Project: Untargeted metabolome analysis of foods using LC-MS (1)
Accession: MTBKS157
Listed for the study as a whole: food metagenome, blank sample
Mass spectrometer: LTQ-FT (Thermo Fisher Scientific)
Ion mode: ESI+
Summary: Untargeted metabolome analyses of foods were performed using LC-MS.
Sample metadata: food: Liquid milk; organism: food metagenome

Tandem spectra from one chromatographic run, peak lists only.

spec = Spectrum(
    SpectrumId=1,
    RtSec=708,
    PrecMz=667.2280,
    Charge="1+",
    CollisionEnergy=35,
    mzs=[648.9274, 486.8015, 325.0161, 342.9520, 504.8878, 451.0216, 194.2220, 289.2359, 432.9087],
    intensities=[100, 76, 37, 24, 22, 3, 3, 2, 2]
)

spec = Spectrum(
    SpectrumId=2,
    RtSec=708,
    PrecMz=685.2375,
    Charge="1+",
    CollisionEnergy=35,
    mzs=[362.9894, 668.8643, 656.9625, 651.0345, 344.1391, 613.9476],
    intensities=[100, 95, 77, 75, 16, 11]
)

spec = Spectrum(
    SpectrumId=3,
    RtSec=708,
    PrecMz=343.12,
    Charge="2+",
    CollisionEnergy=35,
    mzs=[324.8306, 162.8783, 180.8072, 306.8298, 144.8488, 288.9188, 271.0237],
    intensities=[100, 19, 10, 5, 3, 2, 2]
)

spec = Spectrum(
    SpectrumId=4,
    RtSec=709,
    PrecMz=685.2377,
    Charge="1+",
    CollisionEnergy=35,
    mzs=[667.0504, 342.8744, 648.8900, 666.3325, 324.8533, 486.7986, 504.8089, 649.5612, 271.1041, 648.2460, 522.7499, 485.8505],
    intensities=[100, 56, 36, 28, 17, 17, 16, 2, 2, 1, 1, 1]
)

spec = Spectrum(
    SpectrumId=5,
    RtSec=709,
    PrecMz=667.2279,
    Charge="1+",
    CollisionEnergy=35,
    mzs=[487.0233, 648.8001, 324.8906, 504.6620, 342.9661],
    intensities=[100, 60, 46, 30, 4]
)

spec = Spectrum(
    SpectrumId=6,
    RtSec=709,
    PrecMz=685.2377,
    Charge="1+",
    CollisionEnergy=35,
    mzs=[516.2009, 363.2825, 668.9065, 650.9362, 525.3743, 306.0981, 344.8546],
    intensities=[100, 80, 71, 53, 15, 14, 11]
)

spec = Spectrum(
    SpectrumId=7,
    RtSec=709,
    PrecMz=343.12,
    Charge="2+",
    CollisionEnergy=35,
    mzs=[325.0642, 324.4234, 162.8568, 180.7036, 307.0481, 288.8056, 306.4450, 145.0223, 271.0195, 126.8700],
    intensities=[100, 35, 23, 7, 5, 3, 3, 3, 3, 2]
)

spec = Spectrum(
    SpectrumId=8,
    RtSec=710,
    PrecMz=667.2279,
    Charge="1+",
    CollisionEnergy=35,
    mzs=[487.8846, 315.8796, 542.7652, 323.7581, 609.4873, 506.1047, 650.1299],
    intensities=[100, 72, 33, 32, 22, 20, 19]
)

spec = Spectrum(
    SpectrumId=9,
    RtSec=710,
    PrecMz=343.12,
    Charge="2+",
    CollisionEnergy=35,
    mzs=[324.8445, 162.9330, 306.6970, 180.6345, 288.6907, 144.8411, 126.9471],
    intensities=[100, 14, 6, 5, 2, 2, 1]
)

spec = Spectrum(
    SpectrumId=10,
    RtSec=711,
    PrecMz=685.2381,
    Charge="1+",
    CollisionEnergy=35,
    mzs=[516.1157, 507.0161, 650.8397, 668.9143, 306.7967, 457.2285, 343.9653, 436.4865, 667.2897, 650.1492],
    intensities=[100, 100, 82, 49, 48, 31, 29, 15, 15, 11]
)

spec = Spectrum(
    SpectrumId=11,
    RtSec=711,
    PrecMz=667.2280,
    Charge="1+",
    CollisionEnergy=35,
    mzs=[650.4812, 325.7734],
    intensities=[100, 79]
)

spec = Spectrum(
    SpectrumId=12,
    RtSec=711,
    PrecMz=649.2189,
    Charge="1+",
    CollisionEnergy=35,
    mzs=[324.9977, 486.8354, 307.0162, 323.9788, 288.8073, 342.9418],
    intensities=[100, 75, 10, 5, 3, 3]
)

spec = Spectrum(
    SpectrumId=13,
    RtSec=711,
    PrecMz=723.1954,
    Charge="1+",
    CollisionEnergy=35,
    mzs=[381.1928],
    intensities=[100]
)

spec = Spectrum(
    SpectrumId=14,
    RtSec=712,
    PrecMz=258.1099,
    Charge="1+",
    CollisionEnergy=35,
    mzs=[103.9724],
    intensities=[100]
)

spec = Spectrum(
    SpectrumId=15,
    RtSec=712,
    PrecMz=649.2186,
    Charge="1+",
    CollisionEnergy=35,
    mzs=[324.9172, 486.9205, 486.1495, 288.9847, 505.0715, 271.0677, 450.8214, 551.0052, 342.7165, 441.2693, 306.8518, 468.6750],
    intensities=[100, 52, 14, 14, 5, 4, 3, 3, 3, 3, 2, 1]
)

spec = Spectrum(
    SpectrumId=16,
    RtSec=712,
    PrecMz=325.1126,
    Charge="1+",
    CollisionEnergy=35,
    mzs=[268.2062, 269.2141, 289.0340, 144.8543, 307.0411, 270.7771, 258.9590, 96.8670, 126.9548, 235.2235, 253.1664, 251.7776, 212.1940, 216.8385, 230.7893, 305.3519, 257.9216, 297.2919],
    intensities=[100, 71, 34, 33, 21, 16, 13, 10, 9, 7, 6, 6, 5, 4, 3, 2, 2, 2]
)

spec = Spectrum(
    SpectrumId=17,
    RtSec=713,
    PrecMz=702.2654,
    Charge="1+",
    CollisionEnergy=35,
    mzs=[426.2700, 477.9783, 667.2250],
    intensities=[100, 55, 48]
)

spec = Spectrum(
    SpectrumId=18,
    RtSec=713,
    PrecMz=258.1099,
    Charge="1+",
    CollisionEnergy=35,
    mzs=[103.9443],
    intensities=[100]
)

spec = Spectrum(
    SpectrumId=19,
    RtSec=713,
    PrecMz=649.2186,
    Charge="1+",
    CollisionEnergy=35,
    mzs=[325.1558, 487.5635, 288.8235, 486.6307],
    intensities=[100, 32, 25, 13]
)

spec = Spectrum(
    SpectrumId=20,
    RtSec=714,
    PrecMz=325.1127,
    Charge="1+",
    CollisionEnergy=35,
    mzs=[268.2177, 162.8712, 269.1407, 288.9523, 306.9692, 144.8938, 271.0855, 126.9114, 246.8808, 253.3120, 259.2599, 198.8874, 211.8499, 210.9557],
    intensities=[100, 50, 48, 18, 17, 14, 9, 5, 3, 2, 2, 2, 1, 1]
)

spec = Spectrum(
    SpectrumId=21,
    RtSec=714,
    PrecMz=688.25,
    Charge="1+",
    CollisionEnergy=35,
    mzs=[365.1929, 629.4241, 527.3042, 671.2700, 509.3386, 347.0811, 669.7208, 461.2189, 490.1323, 516.7437, 467.1580, 526.2584, 497.4185, 305.2773, 537.0434, 343.9416, 569.5028, 568.6066],
    intensities=[100, 92, 55, 40, 30, 22, 22, 14, 13, 12, 11, 10, 9, 8, 5, 4, 4, 3]
)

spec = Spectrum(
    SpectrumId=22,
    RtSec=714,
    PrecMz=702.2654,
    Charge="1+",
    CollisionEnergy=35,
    mzs=[666.5030],
    intensities=[100]
)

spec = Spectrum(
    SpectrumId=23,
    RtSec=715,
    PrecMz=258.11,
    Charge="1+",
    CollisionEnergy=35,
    mzs=[103.9556, 240.2368],
    intensities=[100, 2]
)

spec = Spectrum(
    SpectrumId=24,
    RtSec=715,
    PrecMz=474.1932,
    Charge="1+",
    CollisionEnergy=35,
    mzs=[443.4084],
    intensities=[100]
)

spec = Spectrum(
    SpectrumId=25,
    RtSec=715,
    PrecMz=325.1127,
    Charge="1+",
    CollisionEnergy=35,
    mzs=[268.1423, 269.2608, 162.8952, 289.0678, 306.9540, 271.0565, 144.9174, 212.2464, 126.9519, 216.8293, 246.9661, 241.0332, 279.2079, 222.9613, 149.0174, 183.8907],
    intensities=[100, 62, 41, 19, 15, 14, 14, 5, 4, 2, 2, 1, 1, 1, 1, 1]
)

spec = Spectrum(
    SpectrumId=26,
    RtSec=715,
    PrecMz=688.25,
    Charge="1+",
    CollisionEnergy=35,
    mzs=[629.3376, 527.1995, 365.3016, 671.3642, 343.1713, 325.3063, 667.7846, 509.2064, 508.3809, 288.0573, 507.5963, 407.3058, 345.8690, 670.1226],
    intensities=[100, 61, 40, 26, 15, 12, 11, 9, 9, 9, 9, 8, 5, 3]
)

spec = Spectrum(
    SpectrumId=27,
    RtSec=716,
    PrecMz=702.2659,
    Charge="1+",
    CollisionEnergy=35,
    mzs=[218.9850, 651.5934],
    intensities=[100, 10]
)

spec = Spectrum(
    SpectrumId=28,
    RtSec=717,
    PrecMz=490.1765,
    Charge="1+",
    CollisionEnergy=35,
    mzs=[148.0047, 342.9297, 324.8883, 341.8708, 163.1746],
    intensities=[100, 25, 12, 2, 2]
)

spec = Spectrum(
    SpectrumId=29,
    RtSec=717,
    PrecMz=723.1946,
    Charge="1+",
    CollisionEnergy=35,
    mzs=[343.1992],
    intensities=[100]
)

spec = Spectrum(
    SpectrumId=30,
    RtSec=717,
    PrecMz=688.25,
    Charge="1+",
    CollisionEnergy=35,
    mzs=[669.8643, 365.4239, 629.4042, 671.6096, 347.1127, 527.3093, 509.4784, 656.7260, 346.0524],
    intensities=[100, 98, 66, 64, 56, 28, 28, 24, 20]
)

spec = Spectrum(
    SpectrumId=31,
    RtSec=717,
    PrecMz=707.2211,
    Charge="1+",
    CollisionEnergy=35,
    mzs=[365.3005, 366.2629, 549.1271, 690.1800, 504.2744],
    intensities=[100, 63, 5, 2, 2]
)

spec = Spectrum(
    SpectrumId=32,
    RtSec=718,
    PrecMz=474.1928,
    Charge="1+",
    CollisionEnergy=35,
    mzs=[426.6042],
    intensities=[100]
)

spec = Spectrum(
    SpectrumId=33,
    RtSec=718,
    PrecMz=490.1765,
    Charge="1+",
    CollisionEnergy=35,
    mzs=[148.0745, 342.8003, 324.7818, 162.9227],
    intensities=[100, 9, 7, 3]
)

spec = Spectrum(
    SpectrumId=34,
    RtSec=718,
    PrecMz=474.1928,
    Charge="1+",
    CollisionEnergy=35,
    mzs=[313.0069],
    intensities=[100]
)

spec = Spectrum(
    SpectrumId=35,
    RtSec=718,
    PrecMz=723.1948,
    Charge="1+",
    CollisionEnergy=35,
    mzs=[383.3358, 482.3576, 381.1655, 382.2129],
    intensities=[100, 62, 32, 32]
)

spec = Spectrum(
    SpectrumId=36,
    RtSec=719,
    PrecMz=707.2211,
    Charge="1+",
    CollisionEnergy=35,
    mzs=[365.1736, 366.2722, 398.8184, 671.8452],
    intensities=[100, 74, 4, 2]
)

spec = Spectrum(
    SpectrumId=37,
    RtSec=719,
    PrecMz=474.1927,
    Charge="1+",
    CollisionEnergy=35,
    mzs=[132.9510],
    intensities=[100]
)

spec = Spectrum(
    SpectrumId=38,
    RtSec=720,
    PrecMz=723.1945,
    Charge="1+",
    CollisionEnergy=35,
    mzs=[383.1107, 240.7004, 381.8334],
    intensities=[100, 35, 31]
)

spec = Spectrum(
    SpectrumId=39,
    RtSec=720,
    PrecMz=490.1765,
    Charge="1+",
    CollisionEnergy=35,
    mzs=[148.0190, 343.0057, 324.8474, 162.8207, 144.9764, 180.8387, 306.7434, 429.7497],
    intensities=[100, 16, 9, 5, 4, 2, 2, 2]
)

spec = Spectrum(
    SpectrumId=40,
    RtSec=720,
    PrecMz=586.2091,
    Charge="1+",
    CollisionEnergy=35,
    mzs=[244.0478, 524.5574, 377.8861, 358.0352],
    intensities=[100, 60, 13, 11]
)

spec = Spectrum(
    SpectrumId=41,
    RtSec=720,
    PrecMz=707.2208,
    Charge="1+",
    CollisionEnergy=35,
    mzs=[365.1263, 366.2858, 355.3515, 648.0966, 487.2731, 689.1233, 396.8860, 347.4277, 321.2028, 646.9410, 607.1409],
    intensities=[100, 86, 4, 3, 3, 2, 2, 1, 1, 1, 1]
)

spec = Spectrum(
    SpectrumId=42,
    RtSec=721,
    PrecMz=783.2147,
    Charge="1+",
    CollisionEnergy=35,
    mzs=[426.6617, 747.1849, 367.1744, 441.0718, 686.7626, 774.6831, 568.8274],
    intensities=[100, 57, 52, 39, 20, 16, 14]
)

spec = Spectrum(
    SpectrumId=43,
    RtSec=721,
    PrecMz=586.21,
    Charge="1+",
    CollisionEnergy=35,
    mzs=[244.1182, 567.7689, 217.2126],
    intensities=[100, 16, 8]
)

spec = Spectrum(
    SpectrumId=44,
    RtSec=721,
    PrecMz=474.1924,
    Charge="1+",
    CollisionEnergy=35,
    mzs=[261.8595],
    intensities=[100]
)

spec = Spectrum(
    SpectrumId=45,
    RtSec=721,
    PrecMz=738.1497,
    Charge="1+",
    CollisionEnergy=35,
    mzs=[456.1499, 720.1550, 679.1136, 619.1272, 396.0286, 702.1494, 639.7861, 678.3058, 558.0865, 576.2011, 438.0550, 539.9063, 566.4448, 486.3265, 617.4415, 276.0196, 708.1475, 258.2977, 519.8688, 259.7353],
    intensities=[100, 20, 20, 10, 10, 4, 3, 3, 3, 3, 2, 2, 2, 1, 1, 1, 1, 1, 1, 1]
)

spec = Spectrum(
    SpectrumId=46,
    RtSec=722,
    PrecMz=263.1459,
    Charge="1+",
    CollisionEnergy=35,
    mzs=[131.9527, 245.0751, 90.0464],
    intensities=[100, 1, 1]
)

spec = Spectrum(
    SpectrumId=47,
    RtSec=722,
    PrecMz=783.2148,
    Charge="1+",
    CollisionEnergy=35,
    mzs=[441.1406, 745.2134, 746.9683],
    intensities=[100, 37, 20]
)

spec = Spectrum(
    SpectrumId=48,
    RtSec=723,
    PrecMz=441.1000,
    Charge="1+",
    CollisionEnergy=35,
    mzs=[342.8599, 324.9316, 180.8322, 132.1637, 422.7722, 381.1872],
    intensities=[100, 24, 6, 4, 3, 2]
)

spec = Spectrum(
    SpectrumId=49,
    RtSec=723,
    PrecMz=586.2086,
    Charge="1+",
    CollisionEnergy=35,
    mzs=[244.0281],
    intensities=[100]
)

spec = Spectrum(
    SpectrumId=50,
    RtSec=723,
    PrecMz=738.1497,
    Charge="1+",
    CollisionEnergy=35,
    mzs=[456.0824, 640.0632, 678.5021, 618.9752, 438.0575, 396.1459, 719.8875, 337.0057, 679.1575, 701.9972, 558.1572, 379.1144, 575.5278, 492.1546, 617.5495, 539.7007, 474.2841, 720.5873, 550.1573, 648.1806],
    intensities=[100, 14, 13, 11, 9, 7, 7, 6, 5, 4, 3, 3, 2, 2, 2, 2, 1, 1, 1, 1]
)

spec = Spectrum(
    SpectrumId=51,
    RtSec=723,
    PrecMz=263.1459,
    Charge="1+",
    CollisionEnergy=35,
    mzs=[131.9791],
    intensities=[100]
)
